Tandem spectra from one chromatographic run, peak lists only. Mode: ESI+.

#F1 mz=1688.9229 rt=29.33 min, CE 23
268.5377 91
294.2967 100
336.5689 97
371.4010 86
389.7032 82
393.7521 78
535.1919 85
608.6367 95
639.2722 82
1136.2584 89
1169.2987 89
1190.8083 98
1204.1063 96

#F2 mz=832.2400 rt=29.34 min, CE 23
206.7943 9
221.0849 17
223.8290 9
228.0026 10
228.9611 20
228.9734 12
231.0556 9
239.0957 12
281.0515 14
297.3281 10
299.0623 35
355.0698 100
415.0366 24
453.9827 9
503.1114 11
509.9418 11
551.8548 9
700.5115 9

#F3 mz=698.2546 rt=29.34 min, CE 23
202.0656 100
221.0846 54
299.0607 55
374.6567 42
397.2467 41
466.9681 49
582.5229 51

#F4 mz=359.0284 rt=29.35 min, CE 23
89.0678 38
202.0657 100
207.9616 40
306.8172 45
321.7092 44

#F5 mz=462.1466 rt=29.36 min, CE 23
69.9071 60
123.9153 52
136.9379 64
140.8419 58
192.0040 57
228.9694 100
276.2626 57

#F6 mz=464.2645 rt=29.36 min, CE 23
76.0324 40
81.9644 38
228.9561 77
228.9714 100

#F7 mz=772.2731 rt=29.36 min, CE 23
169.0829 82
208.0854 96
272.9297 85
312.3279 82
549.3077 100

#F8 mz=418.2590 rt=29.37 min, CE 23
109.8876 48
202.0890 100
228.9701 61
245.7959 48
339.3547 52
350.1769 63
375.2463 51

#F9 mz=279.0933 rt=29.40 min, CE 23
58.0463 5
131.9827 6
228.9713 6
251.9685 5
279.0931 100

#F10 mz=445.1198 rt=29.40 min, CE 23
50.1381 99
51.2918 90
52.6276 86
53.5004 86
58.2374 87
62.3342 79
72.7336 81
91.5353 84
113.3533 82
127.5859 100
142.3623 82
211.5799 100
230.6857 88
238.2074 80
249.8711 90

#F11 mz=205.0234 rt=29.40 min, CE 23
47.9921 9
52.0318 9
88.9783 16
99.0526 10
111.1381 9
121.0107 9
121.1228 9
164.9356 10
196.8466 11
200.2374 9
203.1509 9
205.0231 100

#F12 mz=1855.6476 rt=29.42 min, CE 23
162.4695 21
228.9562 63
228.9724 100
232.7646 20
266.9395 20
449.5343 23
1357.1573 24
1414.1115 24

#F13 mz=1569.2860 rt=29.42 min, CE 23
198.8033 59
202.0889 100
215.4203 59
224.8045 58
228.9677 62
428.2805 62
635.5562 65
667.2388 59
860.8446 55
896.7103 64

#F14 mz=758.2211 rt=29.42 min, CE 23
80.9478 7
149.0454 10
202.0889 10
221.0844 23
225.0427 13
228.9671 8
239.0953 16
281.0506 37
295.1038 8
299.0613 100
341.0179 13
344.9768 6
355.0703 43
359.0280 36
415.0378 31
425.3237 6
429.0883 62
503.1069 63

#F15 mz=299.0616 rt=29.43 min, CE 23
56.9122 65
93.1260 58
225.1276 98
228.9692 100

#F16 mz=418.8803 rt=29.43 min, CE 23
56.0672 89
64.0386 71
88.9565 97
89.9713 80
160.0056 92
228.9612 100
356.2146 81
363.4199 75
405.2368 78

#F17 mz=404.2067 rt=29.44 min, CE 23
87.0324 23
117.9242 24
157.8347 27
224.2373 23
228.9660 100
251.3042 24
305.6839 26
316.9582 26
321.9806 24

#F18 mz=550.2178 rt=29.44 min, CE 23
63.0864 90
65.0925 88
66.0969 100
83.1139 90
88.9782 96
409.7308 91

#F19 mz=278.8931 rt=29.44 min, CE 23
149.8101 100
195.1912 97

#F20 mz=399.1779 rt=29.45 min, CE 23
116.0041 2
124.9211 2
126.0706 2
151.1716 2
199.1267 2
228.9696 3
316.6749 2
399.1776 100

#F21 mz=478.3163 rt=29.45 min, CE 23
57.1065 91
57.9548 95
62.3308 88
64.6964 99
73.8542 93
78.2463 98
101.4536 100

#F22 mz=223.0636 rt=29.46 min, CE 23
52.0327 18
58.0448 18
104.9077 20
172.1825 21
223.0635 100

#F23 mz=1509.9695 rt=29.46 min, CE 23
183.1689 71
192.6638 65
210.9382 66
213.4861 72
261.0202 71
266.4360 86
901.4831 85
948.6810 74
1169.7302 100
1344.4172 95

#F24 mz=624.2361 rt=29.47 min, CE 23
73.0133 100
81.8800 82
85.0019 95
86.0384 89
228.9590 98
273.7238 84
393.6734 83
475.3737 82
524.5275 93

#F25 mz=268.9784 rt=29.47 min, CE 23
125.1012 51
190.9553 57
219.2191 49
228.9677 58
268.9795 100

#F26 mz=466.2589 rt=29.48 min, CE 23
60.9477 54
93.1079 53
196.2386 48
210.8974 43
212.8561 43
228.9641 100

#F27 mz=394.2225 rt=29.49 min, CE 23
59.1603 73
76.2886 81
88.0119 76
102.2768 75
179.0815 89
185.7566 92
228.9607 100

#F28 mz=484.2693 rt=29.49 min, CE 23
52.9373 29
202.0658 64
228.9613 54
228.9742 38
237.0061 30
343.7422 34
356.3291 36
365.7527 42
400.3456 32
484.2742 100

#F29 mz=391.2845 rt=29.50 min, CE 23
52.0064 57
52.9846 61
60.8988 55
136.9248 55
142.8510 54
173.0425 63
202.0890 100
228.9702 74
262.2094 63

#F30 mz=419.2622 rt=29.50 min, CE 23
53.0427 83
129.0818 97
129.1703 100
207.7938 82
212.0790 92
291.8013 95
300.1911 95
405.3605 94

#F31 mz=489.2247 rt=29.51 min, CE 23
78.8743 4
85.0709 6
103.8927 5
228.9691 6
292.0389 5
322.3824 5
489.2254 100

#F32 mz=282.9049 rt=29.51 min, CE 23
81.0528 100
205.7711 74
210.8919 73

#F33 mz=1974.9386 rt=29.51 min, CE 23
437.7249 66
575.8969 100
674.0677 67
695.8250 67
964.5407 71
1170.5184 73

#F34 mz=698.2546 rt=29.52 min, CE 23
85.9621 23
127.0326 22
136.0363 28
185.1823 26
228.9659 100
267.7050 27
327.0936 29
369.1213 37

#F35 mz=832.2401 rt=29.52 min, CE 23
88.9780 8
134.9486 9
167.0563 8
202.0886 17
221.0846 18
228.9652 14
239.0951 13
281.0520 20
299.0622 32
355.0699 100
415.0371 18
429.0893 21
481.7382 7
691.8325 8
744.8068 10

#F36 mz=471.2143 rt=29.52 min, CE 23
53.1528 16
57.1217 18
58.7596 20
72.1034 20
72.2433 20
72.7078 17
79.6508 22
81.5699 18
91.4660 19
292.6328 18
409.2541 21
418.6086 20
471.2146 100

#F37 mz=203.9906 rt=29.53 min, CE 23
81.0623 13
109.8488 13
138.9999 12
139.8785 14
198.7868 13
202.0658 23
203.9903 100

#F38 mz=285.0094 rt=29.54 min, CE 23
67.0641 16
74.9137 18
196.7823 16
202.0674 20
202.0775 100
228.9662 23

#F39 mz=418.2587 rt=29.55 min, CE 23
96.0924 20
105.9505 21
202.0775 100
228.9669 32
236.1572 21
321.7204 20

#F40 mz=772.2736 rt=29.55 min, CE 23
92.0978 20
103.0034 22
107.9670 23
138.9278 24
202.0780 100
202.8949 27
228.9672 34
432.8832 24
441.2872 20
471.9797 20
706.0753 21

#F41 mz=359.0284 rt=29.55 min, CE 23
52.9121 19
61.8951 23
97.0830 21
126.8420 21
128.9468 27
149.8832 19
202.0778 100
203.0842 21
260.8043 21

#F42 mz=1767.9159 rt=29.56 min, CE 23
165.1458 18
165.7562 17
177.9379 19
202.0778 100
215.3809 17
228.9572 40
228.9723 82
242.4254 18
698.4459 17
985.2266 18
1150.1362 18
1610.3508 22

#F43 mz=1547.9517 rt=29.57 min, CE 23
202.0779 100
205.0644 17
205.8898 20
228.9702 27
283.0109 17
362.1207 21
410.7737 18
413.6681 18
418.5398 18
808.4632 24
1252.3198 20

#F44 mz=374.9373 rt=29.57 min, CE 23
119.0933 18
154.9003 15
202.0775 100
235.7788 16
370.4091 18

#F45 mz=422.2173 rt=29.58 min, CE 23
53.0399 19
61.0016 17
72.0285 18
131.0737 18
183.1168 18
202.0777 100

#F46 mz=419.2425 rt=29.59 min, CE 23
54.9046 26
57.0768 27
88.8642 27
100.9937 28
173.1267 32
186.0340 29
228.9639 100
235.1170 29
267.3347 27
351.9503 35

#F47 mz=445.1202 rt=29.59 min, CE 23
87.9000 53
228.9657 65
261.2800 59
283.8675 53
347.3478 50
359.0263 100
412.1768 44
428.8104 55

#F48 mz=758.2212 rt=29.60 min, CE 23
92.0523 6
149.0451 7
167.0558 16
221.0846 18
225.0423 12
228.9614 8
239.0951 24
280.9745 6
281.0509 43
295.1030 8
299.0616 100
341.0189 7
355.0694 46
359.0281 50
415.0368 40
429.0881 75
503.1075 57
758.2157 6

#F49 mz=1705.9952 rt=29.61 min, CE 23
201.5629 71
228.9610 100
228.9732 78
269.8083 56
354.2296 59
593.5885 62
1020.4340 65
1649.7465 61

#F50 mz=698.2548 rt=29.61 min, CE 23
80.9479 100
158.0157 75
201.0693 94
236.2396 70
432.3119 84

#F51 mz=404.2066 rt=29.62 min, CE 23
73.0973 78
80.0683 83
154.8355 76
224.2232 72
228.9670 100
329.0930 89

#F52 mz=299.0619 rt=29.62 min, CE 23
102.1316 52
146.9000 53
225.1282 93
228.9645 100
299.0634 91

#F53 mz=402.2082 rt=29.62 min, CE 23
57.7403 93
69.3419 89
71.5575 78
130.5324 92
148.8615 78
159.5015 85
173.4666 87
252.5717 97
276.2455 100
354.9113 80

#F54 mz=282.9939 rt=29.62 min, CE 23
66.9286 100
88.9780 98
100.0845 95

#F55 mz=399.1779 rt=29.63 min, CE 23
88.9782 2
116.0998 2
148.9029 2
228.9673 4
327.4006 2
357.7835 2
399.1776 100

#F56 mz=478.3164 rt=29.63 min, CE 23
66.0894 48
73.0297 43
87.9818 54
192.2276 45
202.0890 100
228.9648 61
392.0357 48

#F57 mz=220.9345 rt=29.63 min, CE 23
49.9092 20
52.0118 21
90.9767 100
165.1467 19
175.1115 21

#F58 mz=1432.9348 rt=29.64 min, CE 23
202.0889 100
228.9662 75
267.9822 66
420.7117 67
463.7274 83
526.1882 72
711.8250 76
1161.1400 76

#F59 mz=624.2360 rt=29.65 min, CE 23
68.0565 100
70.9220 90
80.0583 72
105.9411 82
128.0193 79
133.9572 96
246.8677 79

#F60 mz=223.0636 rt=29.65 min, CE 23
72.9600 17
143.0799 15
193.0442 15
202.0890 31
223.0636 100

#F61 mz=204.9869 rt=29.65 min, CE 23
64.0012 12
88.9783 17
202.0891 21
204.9868 100

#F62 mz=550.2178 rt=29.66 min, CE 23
63.9504 55
93.0075 51
94.9339 58
107.9529 54
177.8293 56
202.0891 100
266.9134 52
297.2434 59

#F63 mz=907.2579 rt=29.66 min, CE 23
107.9671 94
124.0029 78
287.2154 82
355.0711 100
430.0899 93
471.4758 94
488.1159 95
592.0463 93

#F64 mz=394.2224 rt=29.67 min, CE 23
63.0151 52
131.1161 60
228.9663 100
245.9529 54

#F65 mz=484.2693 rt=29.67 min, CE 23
58.9665 23
64.9296 22
66.9131 25
131.8773 24
141.1679 25
158.9718 24
202.0658 49
228.9675 47
245.0430 25
468.4463 29
484.2757 100

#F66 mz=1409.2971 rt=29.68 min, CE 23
171.1045 45
202.0889 92
228.9709 100
242.8519 46
283.2598 51
669.1801 50
788.3614 53
853.2321 62
1154.2875 54
1285.7689 58

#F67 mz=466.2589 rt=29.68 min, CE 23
56.0583 89
69.0471 91
251.0516 99
275.2650 97
291.6816 92
310.3350 98
326.7991 100
396.2461 97

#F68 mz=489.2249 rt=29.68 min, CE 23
140.0355 5
188.9101 5
225.2026 5
228.9673 5
310.9307 5
418.9956 7
489.2245 100

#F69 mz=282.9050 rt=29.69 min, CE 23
76.8844 89
82.9570 85
135.8362 100
149.9910 88
161.9509 87
177.0856 79
189.1494 96
273.0432 82

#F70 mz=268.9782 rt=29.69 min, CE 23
55.0672 89
74.9130 96
120.0486 96
179.0032 98
228.9659 100

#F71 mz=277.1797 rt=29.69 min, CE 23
50.9824 8
104.1276 9
197.0226 8
235.1685 8
277.1801 100

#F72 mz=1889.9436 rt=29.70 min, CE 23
196.4350 80
209.7080 81
217.9680 100
268.3958 85
292.2127 77
372.0083 88
486.9284 75
1119.9669 93

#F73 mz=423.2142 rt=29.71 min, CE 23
62.0806 6
75.9682 7
228.9549 6
246.1830 6
396.9231 6
423.2140 100

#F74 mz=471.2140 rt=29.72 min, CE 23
129.1456 12
322.2751 13
412.6532 13
471.2138 100

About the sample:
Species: Homo sapiens
Instrument: Thermo Orbitrap Exploris 240
Time: 48 hours post infection
Treatment: mock infection
Strain: HFF-hTERT fibroblasts
Material: cultured fibroblast cells
Sample: sample source: Primary human fibroblast cells (HFF); infection status: Uninfected
Title: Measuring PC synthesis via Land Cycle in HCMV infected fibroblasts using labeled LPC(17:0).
